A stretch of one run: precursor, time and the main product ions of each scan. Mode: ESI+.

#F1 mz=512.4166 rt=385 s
133.046 (60%)
133.086 (90%)
156.944 (58%)
164.986 (98%)
239.157 (35%)
316.930 (56%)
327.210 (88%)
349.239 (96%)
403.169 (98%)
461.680 (46%)
462.784 (48%)
466.357 (54%)
509.330 (85%)
510.329 (100%)

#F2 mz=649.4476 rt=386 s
184.001 (6%)
206.926 (7%)
250.176 (6%)
273.962 (6%)
351.380 (5%)
371.148 (14%)
376.200 (5%)
527.589 (5%)
599.317 (5%)
646.403 (5%)
646.823 (7%)
647.376 (5%)
647.473 (6%)
649.448 (100%)

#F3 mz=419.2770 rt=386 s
133.005 (5%)
187.073 (16%)
304.688 (19%)
333.158 (21%)
333.191 (14%)
339.917 (15%)
359.217 (12%)
417.253 (27%)
419.273 (100%)

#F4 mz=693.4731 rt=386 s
199.091 (43%)
235.135 (34%)
269.997 (36%)
319.664 (37%)
343.124 (42%)
345.236 (38%)
345.950 (32%)
371.163 (34%)
395.184 (33%)
416.196 (48%)
431.852 (36%)
470.034 (41%)
682.445 (40%)
693.476 (100%)

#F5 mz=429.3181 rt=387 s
151.032 (6%)
152.083 (5%)
188.038 (6%)
222.854 (5%)
255.117 (7%)
261.123 (7%)
295.777 (5%)
305.787 (5%)
307.777 (7%)
311.292 (17%)
312.300 (6%)
371.164 (7%)
371.195 (6%)
429.321 (100%)

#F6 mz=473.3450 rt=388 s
143.854 (14%)
174.008 (20%)
178.022 (18%)
184.171 (20%)
223.889 (16%)
277.707 (18%)
305.147 (20%)
333.025 (20%)
385.214 (19%)
408.224 (20%)
419.505 (15%)
428.204 (16%)
469.155 (15%)
473.344 (100%)

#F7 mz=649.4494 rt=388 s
159.023 (13%)
237.080 (12%)
240.189 (13%)
283.941 (15%)
301.120 (10%)
346.155 (12%)
371.172 (10%)
385.143 (11%)
418.881 (12%)
421.259 (10%)
544.380 (11%)
563.312 (11%)
606.056 (11%)
649.449 (100%)

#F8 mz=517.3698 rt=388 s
200.140 (32%)
229.067 (30%)
230.144 (33%)
246.866 (28%)
250.183 (24%)
277.213 (25%)
307.188 (24%)
316.133 (24%)
371.161 (27%)
373.284 (28%)
447.228 (25%)
448.311 (29%)
493.134 (31%)
517.373 (100%)

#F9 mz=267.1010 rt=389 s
103.053 (37%)
141.077 (39%)
149.970 (38%)
153.851 (35%)
165.068 (100%)
166.081 (76%)
169.048 (39%)
178.074 (47%)
182.082 (35%)
192.091 (43%)
194.072 (73%)
194.102 (36%)
205.058 (41%)
209.128 (35%)

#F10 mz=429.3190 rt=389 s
147.141 (24%)
179.097 (26%)
193.124 (25%)
198.110 (19%)
225.025 (11%)
255.101 (26%)
256.111 (21%)
278.099 (23%)
297.035 (18%)
309.278 (19%)
311.290 (24%)
340.160 (21%)
341.053 (3%)
429.324 (100%)

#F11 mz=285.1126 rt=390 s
105.031 (35%)
110.022 (34%)
141.077 (53%)
161.043 (34%)
165.074 (100%)
166.080 (45%)
168.056 (38%)
178.074 (45%)
179.079 (46%)
180.087 (37%)
180.789 (39%)
240.112 (37%)
265.085 (37%)
267.091 (41%)

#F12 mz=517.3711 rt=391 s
172.045 (4%)
174.994 (4%)
240.127 (6%)
270.871 (4%)
283.941 (5%)
331.102 (5%)
335.721 (4%)
385.151 (6%)
391.891 (4%)
398.102 (5%)
431.761 (4%)
445.744 (5%)
471.853 (6%)
517.370 (100%)

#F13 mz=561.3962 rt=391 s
164.877 (24%)
181.049 (17%)
222.144 (20%)
250.079 (21%)
267.098 (20%)
273.169 (25%)
274.853 (20%)
279.069 (19%)
293.069 (15%)
309.197 (15%)
345.944 (15%)
363.262 (21%)
545.165 (16%)
561.394 (100%)

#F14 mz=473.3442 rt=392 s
151.073 (4%)
193.915 (4%)
234.842 (4%)
297.048 (3%)
297.250 (4%)
338.663 (4%)
343.714 (5%)
344.952 (4%)
353.125 (7%)
371.125 (4%)
399.806 (5%)
441.660 (4%)
442.442 (4%)
473.345 (100%)

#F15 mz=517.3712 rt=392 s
142.048 (8%)
142.944 (7%)
171.062 (12%)
183.117 (7%)
184.890 (8%)
283.069 (9%)
303.182 (10%)
315.065 (10%)
326.694 (11%)
349.160 (7%)
398.105 (9%)
448.280 (8%)
514.374 (8%)
517.372 (100%)

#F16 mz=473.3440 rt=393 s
115.960 (9%)
142.055 (7%)
153.059 (9%)
199.060 (9%)
215.093 (8%)
247.739 (8%)
255.197 (7%)
272.869 (7%)
305.853 (7%)
356.247 (7%)
356.830 (7%)
369.134 (7%)
447.464 (8%)
473.348 (100%)

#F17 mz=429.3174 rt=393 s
125.101 (9%)
138.871 (6%)
161.111 (6%)
171.103 (6%)
186.923 (5%)
241.090 (8%)
255.098 (7%)
311.304 (13%)
341.170 (6%)
354.686 (6%)
361.310 (6%)
371.156 (10%)
378.981 (6%)
429.317 (100%)

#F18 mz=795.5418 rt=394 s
184.882 (7%)
225.103 (8%)
243.939 (8%)
351.903 (7%)
362.943 (7%)
371.137 (7%)
409.186 (7%)
426.845 (8%)
464.197 (7%)
475.787 (6%)
547.393 (8%)
603.505 (8%)
657.941 (6%)
795.546 (100%)

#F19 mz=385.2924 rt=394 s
119.078 (15%)
133.064 (24%)
133.085 (31%)
171.992 (19%)
197.099 (24%)
237.148 (27%)
252.888 (23%)
294.829 (21%)
297.271 (15%)
307.739 (20%)
314.183 (26%)
324.332 (25%)
355.804 (19%)
385.293 (100%)

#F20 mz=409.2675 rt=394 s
149.855 (73%)
283.177 (14%)
288.358 (81%)
290.739 (35%)
291.310 (68%)
323.186 (46%)
351.190 (86%)
353.121 (100%)
371.152 (97%)
390.159 (89%)
407.259 (68%)

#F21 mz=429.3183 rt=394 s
95.086 (10%)
98.970 (8%)
119.885 (8%)
128.953 (8%)
138.126 (9%)
170.015 (10%)
182.902 (9%)
209.117 (9%)
255.114 (20%)
270.315 (12%)
311.296 (16%)
315.285 (8%)
353.088 (10%)
429.319 (100%)

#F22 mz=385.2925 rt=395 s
122.024 (4%)
159.038 (7%)
181.036 (7%)
195.079 (11%)
242.923 (5%)
294.321 (6%)
302.147 (6%)
311.283 (11%)
329.218 (7%)
331.711 (4%)
334.119 (4%)
343.210 (9%)
382.757 (6%)
385.290 (100%)

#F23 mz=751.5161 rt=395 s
267.176 (4%)
301.138 (5%)
366.303 (4%)
371.166 (4%)
399.179 (4%)
653.107 (4%)
693.369 (6%)
695.371 (5%)
697.877 (4%)
709.385 (14%)
710.388 (12%)
711.391 (5%)
749.625 (5%)
751.518 (100%)

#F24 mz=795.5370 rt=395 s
156.974 (69%)
184.883 (75%)
243.946 (87%)
319.152 (73%)
344.236 (77%)
371.188 (100%)
407.127 (85%)
501.189 (81%)
555.982 (98%)
604.739 (73%)
636.821 (94%)
649.211 (69%)
711.413 (87%)
725.673 (65%)

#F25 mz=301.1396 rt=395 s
123.117 (100%)
136.071 (86%)
259.178 (92%)
271.130 (100%)
282.270 (81%)

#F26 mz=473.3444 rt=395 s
116.050 (27%)
119.091 (44%)
167.036 (37%)
167.092 (22%)
243.079 (34%)
246.070 (25%)
277.121 (23%)
327.102 (27%)
349.172 (39%)
425.166 (23%)
439.831 (23%)
471.318 (24%)
471.352 (23%)
473.349 (100%)

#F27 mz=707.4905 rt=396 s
152.139 (2%)
232.916 (2%)
244.928 (2%)
266.298 (2%)
357.154 (4%)
369.345 (2%)
377.170 (2%)
420.235 (2%)
562.996 (2%)
618.778 (2%)
629.219 (2%)
650.234 (3%)
669.278 (2%)
707.489 (100%)

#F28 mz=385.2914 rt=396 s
108.966 (19%)
129.077 (28%)
135.132 (8%)
167.010 (16%)
180.185 (13%)
231.100 (22%)
271.179 (20%)
309.190 (20%)
325.322 (21%)
333.021 (14%)
339.221 (18%)
355.223 (15%)
385.292 (100%)

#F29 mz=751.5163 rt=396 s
123.121 (11%)
133.980 (12%)
158.958 (11%)
226.955 (11%)
331.168 (15%)
333.890 (12%)
371.172 (15%)
575.513 (15%)
694.348 (18%)
709.392 (30%)
710.384 (26%)
711.375 (14%)
712.377 (16%)
751.518 (100%)

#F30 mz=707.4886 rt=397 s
184.888 (5%)
236.930 (4%)
246.076 (5%)
276.167 (4%)
294.232 (3%)
312.316 (5%)
349.179 (4%)
396.824 (3%)
503.240 (4%)
527.086 (3%)
596.043 (4%)
597.642 (4%)
686.716 (4%)
707.489 (100%)

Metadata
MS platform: maXis
Run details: run type: standard; method: Bruker maXis qTOF, positive ESI, C18 reversed phase LC-MS/MS; material: natural product library compound MLS001159063
Data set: NIH Natural Products Library
Repository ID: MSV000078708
